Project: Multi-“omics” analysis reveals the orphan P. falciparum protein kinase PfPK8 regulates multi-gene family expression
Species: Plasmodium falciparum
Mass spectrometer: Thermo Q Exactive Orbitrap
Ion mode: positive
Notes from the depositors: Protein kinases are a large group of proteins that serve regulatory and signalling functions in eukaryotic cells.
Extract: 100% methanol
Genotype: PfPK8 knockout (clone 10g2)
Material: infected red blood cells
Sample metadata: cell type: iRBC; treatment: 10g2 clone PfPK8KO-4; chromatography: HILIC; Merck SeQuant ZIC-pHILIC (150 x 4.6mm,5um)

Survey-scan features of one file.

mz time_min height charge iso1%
656.080 4.40 1.6e6 - -
645.208 4.42 2.9e6 - -
685.877 4.42 2.3e6 - -
628.490 4.42 1.7e6 - -
641.515 4.42 1.6e6 3 82
651.635 4.42 1.6e6 - -
675.543 4.42 1.5e6 - -
725.459 4.42 1.4e6 - -
649.710 4.43 3.5e6 - -
640.807 4.43 3.4e6 2 39
636.507 4.43 3.2e6 - -
652.412 4.43 2.9e6 - -
658.417 4.43 2.6e6 2 68
695.215 4.43 2.6e6 - -
636.700 4.43 2.6e6 - -
676.128 4.43 2.5e6 - -
656.192 4.43 2.4e6 3 69
700.330 4.43 2.2e6 - -
632.492 4.43 2.0e6 - -
705.111 4.43 2.0e6 - -
690.658 4.43 2.0e6 - -
698.240 4.43 1.8e6 - -
710.113 4.43 1.7e6 3 80
684.832 4.43 1.6e6 - -
610.089 4.43 1.6e6 - -
614.592 4.43 1.5e6 - -
749.249 4.43 1.5e6 - -
666.310 4.43 1.5e6 - -
672.023 4.43 1.5e6 - -
650.012 4.43 1.5e6 - -
652.232 4.43 1.4e6 - -
653.916 4.43 1.3e6 - -
703.575 4.45 9.5e6 1 41
676.326 4.45 3.0e6 - -
667.623 4.45 2.9e6 - -
662.919 4.45 2.9e6 - -
652.502 4.45 2.7e6 - -
667.420 4.45 2.7e6 - -
670.867 4.45 2.7e6 - -
690.553 4.45 2.5e6 - -
